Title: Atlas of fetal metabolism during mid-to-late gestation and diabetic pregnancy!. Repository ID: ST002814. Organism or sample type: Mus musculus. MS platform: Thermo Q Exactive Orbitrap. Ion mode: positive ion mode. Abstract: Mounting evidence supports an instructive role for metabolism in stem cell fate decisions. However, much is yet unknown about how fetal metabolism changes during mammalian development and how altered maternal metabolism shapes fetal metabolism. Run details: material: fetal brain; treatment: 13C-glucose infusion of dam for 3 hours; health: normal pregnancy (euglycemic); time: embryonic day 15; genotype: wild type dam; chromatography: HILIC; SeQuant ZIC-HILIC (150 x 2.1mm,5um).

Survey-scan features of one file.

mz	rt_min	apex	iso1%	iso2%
212.1028	8.33	7.5e4	-	-
310.1115	8.33	7.4e4	-	-
164.0549	8.33	5.9e4	-	-
198.0123	8.33	5.5e4	-	-
308.0640	8.33	5.3e4	-	-
560.0767	8.33	5.2e4	-	-
140.0103	8.33	3.9e4	-	-
280.1019	8.33	2.7e4	-	-
178.0346	8.33	2.6e4	-	-
263.0862	8.33	2.1e4	-	-
423.1813	8.33	1.9e4	-	-
149.0827	8.38	1.5e5	-	-
152.0468	8.38	1.0e5	-	-
159.1122	8.38	8.8e4	-	-
360.1485	8.38	8.4e4	31	-
212.0718	8.38	5.3e4	-	-
157.0966	8.38	2.4e4	-	-
185.0503	8.38	2.3e4	-	-
288.1177	8.38	2.2e4	-	-
395.1076	8.44	2.2e5	-	-
342.0681	8.44	1.3e5	-	-
205.0811	8.44	1.1e5	-	-
234.0240	8.44	1.0e5	-	-
384.0549	8.44	9.1e4	20	-
172.0713	8.44	8.0e4	-	-
340.0263	8.44	6.5e4	-	-
519.1769	8.44	6.5e4	-	-
212.0757	8.44	5.4e4	-	-
519.1245	8.44	4.8e4	-	-
442.1833	8.44	4.7e4	-	-
508.1069	8.44	4.0e4	-	-
332.1551	8.44	3.5e4	-	-
276.0831	8.44	2.9e4	-	-
347.0233	8.44	2.8e4	-	-
156.0566	8.44	2.7e4	-	-
166.1069	8.44	2.3e4	-	-
401.2460	8.44	2.2e4	-	-
423.1291	8.49	2.3e5	-	-
190.1068	8.49	2.0e5	9	-
423.0771	8.49	1.9e5	-	-
639.0701	8.49	1.2e5	-	-
819.1208	8.49	1.2e5	-	-
630.0691	8.49	9.1e4	-	-
260.0520	8.49	8.7e4	-	-
282.2781	8.49	8.5e4	23	-
290.0190	8.49	6.1e4	-	-
213.0394	8.49	5.7e4	-	-
138.0545	8.49	4.6e4	-	-
613.1027	8.49	4.4e4	-	-
248.0752	8.49	3.8e4	-	-
168.0650	8.49	2.8e4	-	-
308.1479	8.49	2.2e4	-	-
166.0970	8.49	2.0e4	-	-
212.1274	8.54	2.0e5	-	-
180.0861	8.54	1.3e5	-	-
615.1517	8.54	1.0e5	26	-
491.0307	8.54	8.6e4	36	-
348.0687	8.54	8.1e4	-	-
450.0168	8.54	8.0e4	-	-
255.0634	8.54	6.1e4	-	-
614.1063	8.54	5.4e4	-	-
628.1231	8.54	5.4e4	-	-
422.0342	8.54	4.7e4	-	-
383.2160	8.54	4.4e4	-	-
160.0964	8.54	3.9e4	-	-
197.0379	8.54	3.5e4	-	-
433.0516	8.54	3.1e4	-	-
347.1660	8.54	2.9e4	-	-
101.0711	8.54	2.4e4	-	-
257.1680	8.54	2.2e4	-	-
325.1423	8.54	1.3e4	-	-
749.1050	8.60	1.8e5	23	-
146.0265	8.60	1.4e5	-	-
262.1021	8.60	1.1e5	21	-
212.0152	8.60	7.6e4	-	-
148.0333	8.60	4.8e4	-	-
147.0298	8.60	3.3e4	-	-
214.0137	8.60	2.8e4	-	-
450.0033	8.60	2.3e4	-	-
241.0479	8.65	2.4e5	-	-
710.0720	8.65	1.6e5	21	-
212.1047	8.65	1.2e5	-	-
142.0194	8.65	1.0e5	-	-
851.0900	8.65	1.0e5	-	-
494.0792	8.65	9.0e4	-	-
890.1237	8.65	7.5e4	-	-
175.0820	8.65	5.8e4	-	-
212.0803	8.65	5.6e4	-	-
142.0381	8.65	5.2e4	-	-
212.1178	8.65	5.1e4	-	-
142.0171	8.65	4.9e4	-	-
156.0831	8.65	4.6e4	-	-
422.2224	8.65	3.5e4	-	-
245.0413	8.65	3.3e4	-	-
382.1330	8.65	2.6e4	-	-
192.1671	8.65	2.2e4	-	-
372.1884	8.65	2.0e4	-	-
272.0867	8.65	2.0e4	-	-
116.1069	8.65	1.7e4	-	-
270.1471	8.65	1.3e4	-	-
110.0713	8.70	2.3e5	-	-
220.0028	8.70	1.4e5	-	-
235.0916	8.70	1.2e5	-	-
343.0107	8.70	8.0e4	-	-
156.0547	8.70	7.1e4	-	-
212.0086	8.70	6.3e4	-	-
156.0990	8.70	6.2e4	-	-
469.1040	8.70	5.0e4	-	-
156.1279	8.70	4.5e4	-	-
205.0342	8.70	4.5e4	-	-
382.0661	8.70	3.2e4	-	-
217.0811	8.70	3.0e4	-	-
205.0217	8.70	2.8e4	-	-
171.0875	8.70	1.9e4	-	-
284.0785	8.70	1.8e4	-	-
139.0498	8.70	1.6e4	-	-
142.0452	8.75	2.3e5	-	-
142.0082	8.75	2.0e5	-	-
184.1013	8.75	1.9e5	-	-
142.0204	8.75	1.5e5	-	-
446.0450	8.75	1.2e5	-	-
319.1599	8.75	1.1e5	-	-
143.0231	8.75	8.9e4	-	-
466.0188	8.75	8.0e4	-	-
157.0734	8.75	7.2e4	-	-
587.0647	8.75	6.0e4	-	-
142.0031	8.75	5.8e4	-	-
576.0724	8.75	5.4e4	-	-
494.1315	8.75	5.4e4	-	-
250.0500	8.75	5.3e4	-	-
304.1600	8.75	4.5e4	-	-
449.1082	8.75	4.2e4	-	-
607.0374	8.75	3.8e4	-	-
179.9816	8.75	3.4e4	-	-
327.0070	8.75	3.0e4	-	-
431.0898	8.75	2.4e4	-	-
246.0480	8.75	2.4e4	-	-
245.0888	8.75	2.1e4	-	-
262.0253	8.75	2.0e4	-	-
220.9990	8.75	2.0e4	-	-
223.0739	8.80	2.2e5	-	-
305.0261	8.80	1.8e5	-	-
141.9816	8.80	1.8e5	-	-
349.0530	8.80	1.1e5	23	-
212.0571	8.80	8.8e4	-	-
221.0761	8.80	8.6e4	-	-
188.1752	8.80	7.3e4	-	-
156.0972	8.80	6.0e4	-	-
156.0828	8.80	4.2e4	-	-
232.1396	8.80	3.6e4	-	-
233.1489	8.80	2.9e4	-	-
219.1331	8.80	2.4e4	-	-
490.0716	8.80	2.4e4	-	-
312.1305	8.80	2.2e4	-	-
156.1018	8.80	1.6e4	-	-
559.1560	8.80	1.4e4	-	-
663.0580	8.86	8.2e4	-	-
184.1411	8.86	6.8e4	-	-
156.0251	8.86	5.8e4	-	-
545.9851	8.86	4.1e4	-	-
277.0954	8.86	3.4e4	-	-
125.0708	8.86	3.3e4	-	-
247.1393	8.86	3.3e4	-	-
305.1077	8.86	2.8e4	-	-
262.1382	8.86	2.4e4	-	-
137.0453	8.86	2.0e4	-	-
209.0586	8.86	1.8e4	-	-
335.0723	8.91	1.4e5	-	-
639.1220	8.91	7.0e4	-	-
422.9767	8.91	4.9e4	-	-
465.0764	8.91	4.4e4	-	-
403.0026	8.91	3.8e4	-	-
476.0911	8.91	3.2e4	-	-
308.1509	8.91	2.8e4	-	-
136.0965	8.91	2.6e4	-	-
380.1567	8.91	2.5e4	-	-
213.0151	8.91	1.9e4	-	-
291.1110	8.91	1.4e4	-	-
212.0631	8.96	1.5e5	-	-
233.1124	8.96	8.5e4	-	-
248.0866	8.96	5.1e4	-	-
618.0716	8.96	4.1e4	-	-
543.0729	8.96	2.8e4	-	-
600.9198	8.96	2.7e4	-	-
522.2011	8.96	2.4e4	-	-
212.1299	9.01	1.7e5	-	-
212.0860	9.01	1.6e5	-	-
205.0813	9.01	1.3e5	-	-
389.1302	9.01	1.3e5	-	-
213.0936	9.01	1.1e5	-	-
88.1124	9.01	5.5e4	-	-
299.9688	9.01	5.0e4	-	-
379.9346	9.01	4.5e4	-	-
122.0810	9.01	3.8e4	-	-
203.0848	9.01	3.4e4	-	-
261.9842	9.01	3.3e4	-	-
308.0716	9.01	3.3e4	-	-
270.0633	9.01	2.0e4	-	-
198.0236	9.01	2.0e4	-	-
210.0604	9.01	1.9e4	-	-
